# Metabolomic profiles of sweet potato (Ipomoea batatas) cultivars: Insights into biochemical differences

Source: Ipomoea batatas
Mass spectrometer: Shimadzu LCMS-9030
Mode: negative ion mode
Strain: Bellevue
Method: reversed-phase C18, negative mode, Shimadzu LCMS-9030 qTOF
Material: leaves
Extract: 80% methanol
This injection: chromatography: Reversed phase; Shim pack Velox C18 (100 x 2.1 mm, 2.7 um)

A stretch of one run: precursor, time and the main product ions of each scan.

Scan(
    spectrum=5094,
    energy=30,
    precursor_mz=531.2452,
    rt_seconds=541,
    productMz=[531.2441, 234.9719, 515.1805, 112.6151],
    RelativeIntensity=[100.0, 14.1, 3.7, 3.2]
)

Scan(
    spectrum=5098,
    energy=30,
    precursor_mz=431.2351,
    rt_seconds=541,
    productMz=[117.0342, 161.0240, 389.3068, 135.0454, 267.2694],
    RelativeIntensity=[100.0, 13.7, 4.7, 4.5, 2.9]
)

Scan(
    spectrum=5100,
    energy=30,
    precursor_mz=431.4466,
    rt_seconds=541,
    productMz=[117.0342, 161.0241, 135.0448, 389.3071, 431.4499, 267.2720],
    RelativeIntensity=[100.0, 13.5, 5.8, 5.7, 3.7, 2.1]
)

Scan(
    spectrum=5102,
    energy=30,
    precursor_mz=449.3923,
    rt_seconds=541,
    productMz=[281.2489, 167.0114, 281.3525, 110.9848],
    RelativeIntensity=[100.0, 6.4, 6.0, 3.3]
)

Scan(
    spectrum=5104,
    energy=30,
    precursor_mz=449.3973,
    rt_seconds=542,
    productMz=[281.2489, 167.0111, 110.9853],
    RelativeIntensity=[100.0, 6.2, 3.0]
)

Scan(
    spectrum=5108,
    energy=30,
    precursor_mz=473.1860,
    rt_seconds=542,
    productMz=[473.1855, 205.1598, 457.2509, 458.2576, 267.1156],
    RelativeIntensity=[100.0, 42.4, 29.3, 14.6, 14.2]
)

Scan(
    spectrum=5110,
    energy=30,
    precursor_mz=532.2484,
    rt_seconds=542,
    productMz=[532.2465, 216.9574],
    RelativeIntensity=[100.0, 8.9]
)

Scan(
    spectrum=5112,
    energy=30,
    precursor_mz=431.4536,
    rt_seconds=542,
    productMz=[117.0343, 161.0244, 135.0443, 389.3067, 267.2677],
    RelativeIntensity=[100.0, 13.3, 4.5, 4.2, 2.3]
)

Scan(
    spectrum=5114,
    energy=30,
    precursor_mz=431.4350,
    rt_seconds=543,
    productMz=[117.0341, 161.0241, 389.3067, 135.0449],
    RelativeIntensity=[100.0, 13.0, 6.4, 4.3]
)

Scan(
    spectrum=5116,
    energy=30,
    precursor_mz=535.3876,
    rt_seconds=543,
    productMz=[489.3779],
    RelativeIntensity=[100.0]
)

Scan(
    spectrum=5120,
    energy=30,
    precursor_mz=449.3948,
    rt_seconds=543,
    productMz=[281.2488, 167.0116, 281.3447],
    RelativeIntensity=[100.0, 8.1, 3.2]
)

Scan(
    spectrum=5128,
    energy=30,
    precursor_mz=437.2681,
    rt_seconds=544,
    productMz=[269.2496],
    RelativeIntensity=[100.0]
)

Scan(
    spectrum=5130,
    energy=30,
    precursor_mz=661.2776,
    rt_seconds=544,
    productMz=[255.2324, 152.9954, 171.0077, 433.2413, 658.2981],
    RelativeIntensity=[100.0, 40.0, 37.2, 15.4, 7.7]
)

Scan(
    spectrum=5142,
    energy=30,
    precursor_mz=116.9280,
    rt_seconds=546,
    productMz=[109.7260],
    RelativeIntensity=[100.0]
)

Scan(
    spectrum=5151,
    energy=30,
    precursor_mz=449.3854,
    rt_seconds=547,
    productMz=[281.2491, 167.0108, 281.3505],
    RelativeIntensity=[100.0, 6.0, 5.6]
)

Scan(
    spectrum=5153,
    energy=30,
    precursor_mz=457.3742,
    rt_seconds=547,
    productMz=[385.3155, 457.3755, 313.2575, 331.2628, 367.3077],
    RelativeIntensity=[100.0, 28.9, 21.1, 9.2, 7.3]
)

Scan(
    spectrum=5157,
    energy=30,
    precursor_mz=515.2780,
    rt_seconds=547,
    productMz=[347.2596, 279.2342, 173.0465],
    RelativeIntensity=[100.0, 12.2, 3.5]
)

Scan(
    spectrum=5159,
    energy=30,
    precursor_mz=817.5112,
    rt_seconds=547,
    productMz=[817.5102],
    RelativeIntensity=[100.0]
)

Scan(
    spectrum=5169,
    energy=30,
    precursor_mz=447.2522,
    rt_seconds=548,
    productMz=[279.2335],
    RelativeIntensity=[100.0]
)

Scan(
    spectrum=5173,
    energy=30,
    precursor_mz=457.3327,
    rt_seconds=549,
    productMz=[385.3144, 457.3310, 117.0335, 313.2567, 295.2433],
    RelativeIntensity=[100.0, 45.5, 32.2, 12.4, 7.4]
)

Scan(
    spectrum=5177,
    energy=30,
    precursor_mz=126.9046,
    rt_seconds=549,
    productMz=[126.9069],
    RelativeIntensity=[100.0]
)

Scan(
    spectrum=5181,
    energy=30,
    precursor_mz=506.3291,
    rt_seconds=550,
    productMz=[152.9950, 506.3247, 171.0063],
    RelativeIntensity=[100.0, 68.5, 66.6]
)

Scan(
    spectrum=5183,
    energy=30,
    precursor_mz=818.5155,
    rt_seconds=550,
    productMz=[818.5154],
    RelativeIntensity=[100.0]
)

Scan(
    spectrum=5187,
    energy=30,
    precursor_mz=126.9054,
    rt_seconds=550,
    productMz=[126.9064],
    RelativeIntensity=[100.0]
)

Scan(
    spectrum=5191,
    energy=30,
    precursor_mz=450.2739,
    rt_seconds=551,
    productMz=[282.2523, 281.2471, 232.5088],
    RelativeIntensity=[100.0, 14.7, 3.0]
)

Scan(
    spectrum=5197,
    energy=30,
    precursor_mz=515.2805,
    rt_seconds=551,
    productMz=[347.2607, 279.2311, 191.0553, 353.0883, 185.0226],
    RelativeIntensity=[100.0, 19.6, 17.1, 12.6, 7.8]
)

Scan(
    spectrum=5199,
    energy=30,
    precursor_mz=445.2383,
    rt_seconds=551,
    productMz=[277.2164],
    RelativeIntensity=[100.0]
)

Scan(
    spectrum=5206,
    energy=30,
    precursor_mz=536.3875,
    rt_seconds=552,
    productMz=[490.3824],
    RelativeIntensity=[100.0]
)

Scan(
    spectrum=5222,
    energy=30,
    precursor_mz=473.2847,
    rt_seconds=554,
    productMz=[473.2829, 205.1613],
    RelativeIntensity=[100.0, 3.0]
)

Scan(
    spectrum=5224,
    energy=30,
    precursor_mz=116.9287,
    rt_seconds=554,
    productMz=[100.9258],
    RelativeIntensity=[100.0]
)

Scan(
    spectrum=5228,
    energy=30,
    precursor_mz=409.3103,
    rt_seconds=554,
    productMz=[409.3140, 335.2410, 133.4256],
    RelativeIntensity=[100.0, 11.8, 3.5]
)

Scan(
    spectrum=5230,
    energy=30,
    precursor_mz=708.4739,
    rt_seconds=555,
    productMz=[277.2191, 278.2197, 279.2345, 280.2377],
    RelativeIntensity=[100.0, 69.6, 52.8, 38.7]
)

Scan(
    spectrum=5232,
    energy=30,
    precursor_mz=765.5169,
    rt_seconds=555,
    productMz=[765.5179, 255.2332, 113.0244, 208.3666],
    RelativeIntensity=[100.0, 23.1, 17.9, 5.9]
)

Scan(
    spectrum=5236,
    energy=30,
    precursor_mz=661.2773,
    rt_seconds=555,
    productMz=[255.2324, 152.9959, 171.0063, 433.2325, 661.2787],
    RelativeIntensity=[100.0, 41.0, 36.9, 15.7, 12.7]
)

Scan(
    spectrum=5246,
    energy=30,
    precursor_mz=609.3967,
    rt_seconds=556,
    productMz=[474.8395],
    RelativeIntensity=[100.0]
)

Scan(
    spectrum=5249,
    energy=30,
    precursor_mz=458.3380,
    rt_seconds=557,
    productMz=[458.3346, 386.3172, 117.0347, 385.3146, 100.9338],
    RelativeIntensity=[100.0, 73.2, 40.0, 20.2, 13.3]
)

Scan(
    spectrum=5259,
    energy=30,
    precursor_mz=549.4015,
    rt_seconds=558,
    productMz=[410.2817],
    RelativeIntensity=[100.0]
)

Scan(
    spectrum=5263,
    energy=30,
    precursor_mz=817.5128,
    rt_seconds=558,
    productMz=[817.5109, 817.6820, 817.3356],
    RelativeIntensity=[100.0, 3.2, 2.3]
)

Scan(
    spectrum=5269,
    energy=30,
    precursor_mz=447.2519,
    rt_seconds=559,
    productMz=[279.2341],
    RelativeIntensity=[100.0]
)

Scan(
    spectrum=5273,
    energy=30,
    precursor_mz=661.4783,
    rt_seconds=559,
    productMz=[255.2330, 152.9955, 171.0062, 433.2377, 535.7625],
    RelativeIntensity=[100.0, 26.7, 15.9, 11.9, 4.2]
)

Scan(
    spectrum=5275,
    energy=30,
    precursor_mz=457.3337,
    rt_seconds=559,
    productMz=[385.3153, 457.3325, 117.0343, 313.2574, 161.0228, 385.9638, 415.3246, 295.2430, 236.0278],
    RelativeIntensity=[100.0, 64.3, 38.1, 20.9, 6.3, 5.0, 4.7, 3.7, 2.4]
)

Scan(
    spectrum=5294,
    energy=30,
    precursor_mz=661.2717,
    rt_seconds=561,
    productMz=[255.2338, 152.9962, 171.0064, 433.2314, 192.9150],
    RelativeIntensity=[100.0, 36.6, 33.0, 9.8, 4.8]
)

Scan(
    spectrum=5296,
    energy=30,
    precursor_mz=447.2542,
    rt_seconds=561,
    productMz=[279.2329],
    RelativeIntensity=[100.0]
)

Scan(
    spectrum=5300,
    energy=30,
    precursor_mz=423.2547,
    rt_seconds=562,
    productMz=[255.2325, 387.2905, 123.2483],
    RelativeIntensity=[100.0, 16.9, 6.4]
)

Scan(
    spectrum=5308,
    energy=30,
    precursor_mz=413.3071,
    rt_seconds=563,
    productMz=[145.0289, 413.3042],
    RelativeIntensity=[100.0, 93.0]
)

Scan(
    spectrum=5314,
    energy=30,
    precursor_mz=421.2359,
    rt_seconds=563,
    productMz=[185.0221],
    RelativeIntensity=[100.0]
)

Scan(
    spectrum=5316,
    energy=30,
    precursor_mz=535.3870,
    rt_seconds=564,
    productMz=[489.3838],
    RelativeIntensity=[100.0]
)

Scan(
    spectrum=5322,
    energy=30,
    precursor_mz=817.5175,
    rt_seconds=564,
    productMz=[817.5087, 310.1036],
    RelativeIntensity=[100.0, 2.4]
)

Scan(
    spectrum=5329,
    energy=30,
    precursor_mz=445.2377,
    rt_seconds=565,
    productMz=[277.2178],
    RelativeIntensity=[100.0]
)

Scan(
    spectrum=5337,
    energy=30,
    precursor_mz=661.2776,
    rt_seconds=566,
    productMz=[255.2334, 152.9952, 171.0074, 433.2413],
    RelativeIntensity=[100.0, 27.3, 14.7, 5.9]
)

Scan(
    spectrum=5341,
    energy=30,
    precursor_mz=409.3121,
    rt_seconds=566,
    productMz=[409.3128],
    RelativeIntensity=[100.0]
)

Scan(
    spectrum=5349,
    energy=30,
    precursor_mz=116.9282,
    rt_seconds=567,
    productMz=[100.9242],
    RelativeIntensity=[100.0]
)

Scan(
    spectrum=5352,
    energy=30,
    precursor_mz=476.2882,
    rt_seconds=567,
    productMz=[308.2673],
    RelativeIntensity=[100.0]
)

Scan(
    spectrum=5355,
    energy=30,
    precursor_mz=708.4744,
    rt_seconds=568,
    productMz=[277.2177, 278.2199, 279.2343, 280.2362],
    RelativeIntensity=[100.0, 86.5, 65.3, 42.8]
)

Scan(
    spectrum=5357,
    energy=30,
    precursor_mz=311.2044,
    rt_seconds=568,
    productMz=[149.0972, 183.0105],
    RelativeIntensity=[100.0, 36.2]
)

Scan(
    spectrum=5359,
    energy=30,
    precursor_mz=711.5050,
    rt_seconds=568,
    productMz=[277.2184, 283.2644, 451.2845],
    RelativeIntensity=[100.0, 40.1, 12.0]
)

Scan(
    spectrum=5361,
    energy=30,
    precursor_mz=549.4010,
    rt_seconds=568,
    productMz=[145.1726],
    RelativeIntensity=[100.0]
)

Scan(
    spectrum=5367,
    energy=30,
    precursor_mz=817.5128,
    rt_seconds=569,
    productMz=[817.5093],
    RelativeIntensity=[100.0]
)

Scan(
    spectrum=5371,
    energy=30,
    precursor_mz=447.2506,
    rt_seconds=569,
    productMz=[279.2330, 279.3083, 279.8675],
    RelativeIntensity=[100.0, 13.0, 5.3]
)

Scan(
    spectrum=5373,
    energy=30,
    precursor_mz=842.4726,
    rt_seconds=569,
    productMz=[130.9442],
    RelativeIntensity=[100.0]
)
